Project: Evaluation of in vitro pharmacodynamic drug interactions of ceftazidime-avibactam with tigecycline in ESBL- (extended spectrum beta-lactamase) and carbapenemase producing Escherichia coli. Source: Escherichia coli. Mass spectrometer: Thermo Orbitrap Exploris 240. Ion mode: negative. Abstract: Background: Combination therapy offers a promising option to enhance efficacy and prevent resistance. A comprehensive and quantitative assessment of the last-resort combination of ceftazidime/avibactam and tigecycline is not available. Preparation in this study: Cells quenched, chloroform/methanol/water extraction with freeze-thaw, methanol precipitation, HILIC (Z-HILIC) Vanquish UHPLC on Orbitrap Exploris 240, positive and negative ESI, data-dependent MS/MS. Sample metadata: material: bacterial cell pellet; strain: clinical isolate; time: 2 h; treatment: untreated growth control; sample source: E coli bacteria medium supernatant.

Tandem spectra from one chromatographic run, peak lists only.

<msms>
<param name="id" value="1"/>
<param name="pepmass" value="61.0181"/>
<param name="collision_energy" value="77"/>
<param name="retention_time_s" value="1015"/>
<mz>61.018</mz>
<intensity>100</intensity>
</msms>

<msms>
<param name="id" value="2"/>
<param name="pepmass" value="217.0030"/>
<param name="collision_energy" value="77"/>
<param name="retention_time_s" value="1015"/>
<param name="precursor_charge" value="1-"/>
<mz>57.189 58.025 59.014 66.210 70.108 174.993 214.592</mz>
<intensity>7 7 100 8 7 31 7</intensity>
</msms>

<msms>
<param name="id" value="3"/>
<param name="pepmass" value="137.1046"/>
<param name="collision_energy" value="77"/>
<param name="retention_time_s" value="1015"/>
<mz>54.061 76.970 94.981 111.033 137.104</mz>
<intensity>12 18 17 13 100</intensity>
</msms>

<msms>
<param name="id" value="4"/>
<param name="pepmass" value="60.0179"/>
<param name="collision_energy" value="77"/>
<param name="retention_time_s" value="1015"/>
<mz>60.017</mz>
<intensity>100</intensity>
</msms>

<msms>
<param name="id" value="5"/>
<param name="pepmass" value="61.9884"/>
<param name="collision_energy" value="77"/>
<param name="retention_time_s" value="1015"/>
<mz>45.993 61.988</mz>
<intensity>7 100</intensity>
</msms>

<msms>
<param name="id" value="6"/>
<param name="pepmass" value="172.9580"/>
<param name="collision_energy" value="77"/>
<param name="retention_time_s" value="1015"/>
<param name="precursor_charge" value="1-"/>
<mz>76.970 136.937 154.948 172.959</mz>
<intensity>22 4 100 7</intensity>
</msms>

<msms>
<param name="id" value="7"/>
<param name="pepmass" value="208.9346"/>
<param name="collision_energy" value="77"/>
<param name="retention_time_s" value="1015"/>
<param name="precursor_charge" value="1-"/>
<mz>56.082 56.294 72.668 142.398 190.256</mz>
<intensity>63 79 89 77 100</intensity>
</msms>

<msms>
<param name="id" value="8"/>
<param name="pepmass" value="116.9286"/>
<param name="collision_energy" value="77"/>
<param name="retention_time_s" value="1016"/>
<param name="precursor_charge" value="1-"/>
<mz>68.018 73.030 99.926 108.887 116.929</mz>
<intensity>1 4 35 1 100</intensity>
</msms>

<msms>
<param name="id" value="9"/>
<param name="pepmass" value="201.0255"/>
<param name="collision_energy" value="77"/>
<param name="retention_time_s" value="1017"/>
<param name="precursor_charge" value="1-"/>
<mz>56.934 59.014 76.027 201.026</mz>
<intensity>4 100 4 9</intensity>
</msms>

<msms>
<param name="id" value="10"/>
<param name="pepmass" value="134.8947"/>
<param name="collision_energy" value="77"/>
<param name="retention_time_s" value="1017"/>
<mz>60.073 82.938 97.012 99.926 104.926 132.034 134.895</mz>
<intensity>5 4 4 14 4 4 100</intensity>
</msms>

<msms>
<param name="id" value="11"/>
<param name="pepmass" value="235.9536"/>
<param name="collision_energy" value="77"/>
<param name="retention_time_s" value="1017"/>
<mz>50.203 102.077 110.378 122.526 160.209 232.545</mz>
<intensity>84 84 78 100 100 85</intensity>
</msms>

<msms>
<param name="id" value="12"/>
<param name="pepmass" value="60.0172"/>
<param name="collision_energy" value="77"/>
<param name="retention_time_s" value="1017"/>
<mz>60.017</mz>
<intensity>100</intensity>
</msms>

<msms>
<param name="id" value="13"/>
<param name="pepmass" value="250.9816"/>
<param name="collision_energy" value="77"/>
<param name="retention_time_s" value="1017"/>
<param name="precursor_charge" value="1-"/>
<mz>82.538 94.658 115.752</mz>
<intensity>77 100 70</intensity>
</msms>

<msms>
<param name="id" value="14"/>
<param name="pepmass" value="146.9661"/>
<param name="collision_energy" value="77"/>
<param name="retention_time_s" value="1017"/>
<mz>45.994 61.988 77.060 95.512 111.156 134.579</mz>
<intensity>8 100 4 5 5 4</intensity>
</msms>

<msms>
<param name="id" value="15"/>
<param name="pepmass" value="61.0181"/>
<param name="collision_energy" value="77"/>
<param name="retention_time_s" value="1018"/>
<mz>60.993 61.018</mz>
<intensity>1 100</intensity>
</msms>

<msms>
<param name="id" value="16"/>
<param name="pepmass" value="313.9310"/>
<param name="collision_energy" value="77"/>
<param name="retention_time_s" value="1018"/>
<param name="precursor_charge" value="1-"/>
<mz>61.988 62.472 103.384 141.891 172.790</mz>
<intensity>100 8 8 7 8</intensity>
</msms>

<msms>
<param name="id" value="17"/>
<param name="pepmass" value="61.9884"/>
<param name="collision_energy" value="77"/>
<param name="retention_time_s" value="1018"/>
<mz>45.993 61.988</mz>
<intensity>7 100</intensity>
</msms>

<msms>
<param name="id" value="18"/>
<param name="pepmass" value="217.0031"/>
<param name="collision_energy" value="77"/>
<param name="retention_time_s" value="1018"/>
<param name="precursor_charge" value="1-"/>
<mz>59.014 84.930 137.844 174.993</mz>
<intensity>100 6 9 29</intensity>
</msms>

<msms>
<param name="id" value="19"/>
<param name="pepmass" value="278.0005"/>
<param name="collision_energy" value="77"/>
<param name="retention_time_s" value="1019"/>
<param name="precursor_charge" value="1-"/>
<mz>61.989 66.989 94.606 95.288 132.892</mz>
<intensity>100 88 84 86 87</intensity>
</msms>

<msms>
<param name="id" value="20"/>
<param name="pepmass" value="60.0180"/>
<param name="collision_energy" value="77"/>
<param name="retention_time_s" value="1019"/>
<mz>60.017</mz>
<intensity>100</intensity>
</msms>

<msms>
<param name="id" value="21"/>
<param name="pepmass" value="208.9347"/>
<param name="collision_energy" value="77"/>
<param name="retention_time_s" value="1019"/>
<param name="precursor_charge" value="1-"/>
<mz>47.987 52.375 92.371 93.705 115.911 119.818 120.007 137.720</mz>
<intensity>100 88 85 84 79 75 80 81</intensity>
</msms>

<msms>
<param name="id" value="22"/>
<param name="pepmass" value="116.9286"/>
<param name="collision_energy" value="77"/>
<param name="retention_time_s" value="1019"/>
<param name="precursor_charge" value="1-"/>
<mz>42.021 73.030 99.926 116.929</mz>
<intensity>1 5 34 100</intensity>
</msms>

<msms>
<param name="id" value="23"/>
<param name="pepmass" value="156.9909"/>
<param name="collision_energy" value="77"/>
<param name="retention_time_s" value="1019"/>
<mz>42.397 43.698 59.014 60.243 68.244 128.148</mz>
<intensity>11 9 100 9 9 9</intensity>
</msms>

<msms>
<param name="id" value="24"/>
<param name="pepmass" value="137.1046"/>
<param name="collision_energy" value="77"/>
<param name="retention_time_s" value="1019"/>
<mz>94.981 131.907 137.105</mz>
<intensity>21 15 100</intensity>
</msms>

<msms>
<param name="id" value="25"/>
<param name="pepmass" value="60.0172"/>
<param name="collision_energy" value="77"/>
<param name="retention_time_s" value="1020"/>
<mz>60.017</mz>
<intensity>100</intensity>
</msms>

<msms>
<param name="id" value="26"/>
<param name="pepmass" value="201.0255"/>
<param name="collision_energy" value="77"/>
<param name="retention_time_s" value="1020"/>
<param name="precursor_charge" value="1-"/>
<mz>59.014 157.036 201.026</mz>
<intensity>100 8 9</intensity>
</msms>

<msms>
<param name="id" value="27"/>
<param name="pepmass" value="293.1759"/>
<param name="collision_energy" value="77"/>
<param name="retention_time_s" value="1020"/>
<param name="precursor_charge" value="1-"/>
<mz>124.158 214.916 220.147 221.154 236.106 274.880 291.094</mz>
<intensity>10 9 43 100 59 46 9</intensity>
</msms>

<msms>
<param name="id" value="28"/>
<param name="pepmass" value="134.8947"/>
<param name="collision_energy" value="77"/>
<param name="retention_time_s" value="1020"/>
<mz>84.923 99.926 115.143 131.925 134.895</mz>
<intensity>5 19 5 4 100</intensity>
</msms>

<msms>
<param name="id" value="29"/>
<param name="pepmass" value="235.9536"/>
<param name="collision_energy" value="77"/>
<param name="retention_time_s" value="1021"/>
<mz>59.014 59.939 84.790 140.668</mz>
<intensity>100 71 71 74</intensity>
</msms>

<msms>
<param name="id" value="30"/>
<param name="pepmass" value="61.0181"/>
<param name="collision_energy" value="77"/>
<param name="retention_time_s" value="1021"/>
<mz>60.993 61.018</mz>
<intensity>1 100</intensity>
</msms>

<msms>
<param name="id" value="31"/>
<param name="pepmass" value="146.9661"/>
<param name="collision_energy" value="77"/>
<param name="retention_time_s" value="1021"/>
<mz>45.611 61.988</mz>
<intensity>5 100</intensity>
</msms>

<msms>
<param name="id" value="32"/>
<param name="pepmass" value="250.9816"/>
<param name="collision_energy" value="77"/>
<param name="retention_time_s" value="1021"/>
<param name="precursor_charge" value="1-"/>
<mz>53.247 75.683 80.944 158.534 196.997 246.805</mz>
<intensity>83 85 89 89 100 91</intensity>
</msms>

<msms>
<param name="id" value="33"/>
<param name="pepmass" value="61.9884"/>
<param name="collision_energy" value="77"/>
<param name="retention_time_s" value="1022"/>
<mz>45.994 61.988</mz>
<intensity>6 100</intensity>
</msms>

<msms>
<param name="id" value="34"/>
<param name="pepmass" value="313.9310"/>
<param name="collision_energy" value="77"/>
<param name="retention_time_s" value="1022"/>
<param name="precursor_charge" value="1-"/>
<mz>61.988 73.016 93.047 154.953</mz>
<intensity>100 8 8 8</intensity>
</msms>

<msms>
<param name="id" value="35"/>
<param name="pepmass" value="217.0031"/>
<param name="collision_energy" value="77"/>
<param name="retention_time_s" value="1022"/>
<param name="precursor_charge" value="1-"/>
<mz>58.420 59.014 101.635 128.414 145.384 174.993 175.301</mz>
<intensity>6 100 7 7 8 31 6</intensity>
</msms>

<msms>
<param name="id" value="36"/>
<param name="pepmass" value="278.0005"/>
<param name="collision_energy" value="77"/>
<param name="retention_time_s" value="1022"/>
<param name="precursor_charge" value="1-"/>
<mz>53.740 55.574 61.989 134.352 137.903</mz>
<intensity>63 65 100 65 65</intensity>
</msms>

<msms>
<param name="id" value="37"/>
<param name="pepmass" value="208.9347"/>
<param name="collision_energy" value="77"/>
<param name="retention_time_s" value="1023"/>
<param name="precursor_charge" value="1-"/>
<mz>82.355 148.510 151.141 161.099 167.066</mz>
<intensity>77 89 73 87 100</intensity>
</msms>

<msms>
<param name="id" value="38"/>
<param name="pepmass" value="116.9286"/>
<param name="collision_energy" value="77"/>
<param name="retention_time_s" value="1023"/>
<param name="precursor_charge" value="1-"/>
<mz>73.030 99.926 116.929</mz>
<intensity>6 30 100</intensity>
</msms>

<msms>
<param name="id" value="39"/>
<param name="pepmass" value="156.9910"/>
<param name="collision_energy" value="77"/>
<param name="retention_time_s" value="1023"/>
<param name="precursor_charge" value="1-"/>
<mz>40.899 41.148 48.126 59.014 96.295 114.184</mz>
<intensity>12 13 10 100 10 12</intensity>
</msms>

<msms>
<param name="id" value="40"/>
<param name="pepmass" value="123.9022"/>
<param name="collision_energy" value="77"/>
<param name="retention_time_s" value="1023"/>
<mz>45.030 80.963 93.034 123.902</mz>
<intensity>10 10 9 100</intensity>
</msms>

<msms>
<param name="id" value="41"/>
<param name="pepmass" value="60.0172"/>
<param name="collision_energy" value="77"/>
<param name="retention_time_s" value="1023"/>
<mz>60.017</mz>
<intensity>100</intensity>
</msms>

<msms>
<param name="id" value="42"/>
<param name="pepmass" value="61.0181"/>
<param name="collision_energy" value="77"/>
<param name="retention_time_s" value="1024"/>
<mz>60.993 61.018</mz>
<intensity>1 100</intensity>
</msms>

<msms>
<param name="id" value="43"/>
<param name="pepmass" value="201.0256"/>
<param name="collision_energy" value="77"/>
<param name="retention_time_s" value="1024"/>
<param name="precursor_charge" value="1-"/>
<mz>59.014 157.036 171.977 201.027</mz>
<intensity>100 8 4 5</intensity>
</msms>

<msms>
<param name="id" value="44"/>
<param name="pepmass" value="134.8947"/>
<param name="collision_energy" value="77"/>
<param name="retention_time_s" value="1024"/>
<mz>42.132 45.801 51.807 68.504 72.399 99.926 134.895</mz>
<intensity>5 4 5 5 4 9 100</intensity>
</msms>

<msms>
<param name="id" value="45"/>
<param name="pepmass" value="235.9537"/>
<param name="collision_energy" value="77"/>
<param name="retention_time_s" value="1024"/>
<mz>59.014 69.887 128.125 157.713</mz>
<intensity>100 65 54 57</intensity>
</msms>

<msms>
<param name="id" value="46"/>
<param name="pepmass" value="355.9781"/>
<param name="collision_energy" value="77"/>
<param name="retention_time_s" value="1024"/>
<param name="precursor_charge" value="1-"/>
<mz>61.988 121.212 235.948</mz>
<intensity>100 24 21</intensity>
</msms>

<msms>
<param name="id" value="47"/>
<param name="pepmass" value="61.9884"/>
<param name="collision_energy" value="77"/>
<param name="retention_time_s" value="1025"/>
<mz>45.994 61.988</mz>
<intensity>5 100</intensity>
</msms>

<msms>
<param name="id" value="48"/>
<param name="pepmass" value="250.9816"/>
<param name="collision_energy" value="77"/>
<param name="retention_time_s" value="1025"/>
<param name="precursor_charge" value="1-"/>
<mz>50.726 62.283 163.388 206.599</mz>
<intensity>91 86 100 98</intensity>
</msms>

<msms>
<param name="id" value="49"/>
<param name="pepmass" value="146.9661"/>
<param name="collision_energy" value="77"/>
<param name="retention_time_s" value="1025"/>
<mz>47.580 61.988 70.226 87.009</mz>
<intensity>4 100 3 4</intensity>
</msms>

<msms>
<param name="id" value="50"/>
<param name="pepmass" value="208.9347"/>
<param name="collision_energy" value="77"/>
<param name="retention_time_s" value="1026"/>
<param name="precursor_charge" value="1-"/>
<mz>49.908 50.951 51.048 56.909 66.096 66.969 67.088 69.014 72.012 74.073 91.858 91.961 94.068 106.079 106.106 123.997 124.152 124.889 131.041 134.051 141.930 142.061 151.837 162.923 178.927 191.162 192.011 193.095</mz>
<intensity>91 64 84 71 68 92 72 76 75 79 81 77 74 73 83 82 74 79 73 74 100 82 68 67 74 77 84 69</intensity>
</msms>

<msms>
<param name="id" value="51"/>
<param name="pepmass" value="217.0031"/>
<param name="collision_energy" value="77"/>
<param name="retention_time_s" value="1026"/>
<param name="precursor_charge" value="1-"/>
<mz>55.559 59.014 73.527 101.485 135.689 153.163 174.993</mz>
<intensity>8 100 7 7 8 7 30</intensity>
</msms>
